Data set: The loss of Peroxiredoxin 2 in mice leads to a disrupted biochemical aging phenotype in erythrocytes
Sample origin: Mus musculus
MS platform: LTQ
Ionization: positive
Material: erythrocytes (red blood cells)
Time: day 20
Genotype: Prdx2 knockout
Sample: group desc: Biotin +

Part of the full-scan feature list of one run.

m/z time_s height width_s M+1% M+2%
663.0 291 4.6e4 1 - -
654.8 291 3.4e4 3 - -
642.4 291 3.3e4 3 - -
250.1 291 3.3e4 2 - -
565.7 291 3.0e4 3 - -
810.3 291 2.4e4 2 - -
614.5 291 1.3e4 3 - -
774.5 291 8.3e3 3 - -
816.3 291 4.7e4 1 - -
671.3 291 3.9e4 3 - -
686.0 291 3.7e4 1 - -
680.7 291 3.3e4 2 - -
526.1 291 2.2e4 2 - -
583.2 291 1.4e4 3 - -
462.2 291 9.1e3 5 - -
598.1 292 6.2e4 1 - -
606.8 292 5.9e4 2 - -
703.6 292 5.6e4 2 - -
832.1 292 5.3e4 3 79 -
718.6 292 4.9e4 2 - -
597.1 292 3.6e4 4 - -
411.0 292 3.3e4 2 - -
591.4 292 3.1e4 3 - -
589.9 292 3.0e4 2 - -
634.2 292 2.4e4 1 - -
409.7 292 2.3e4 3 - -
699.2 292 2.3e4 3 - -
684.7 292 2.3e4 2 - -
461.3 292 1.5e4 4 - -
501.3 292 9.2e3 2 - -
611.9 292 4.3e4 3 - -
637.1 292 3.2e4 3 - -
732.9 292 2.5e4 2 - -
222.2 292 2.1e4 8 - -
439.4 292 1.7e4 5 - -
734.7 292 1.7e4 3 - -
626.7 292 1.6e4 3 - -
366.3 292 1.2e4 7 - -
804.5 292 9.6e3 6 - -
644.2 293 2.2e4 2 - -
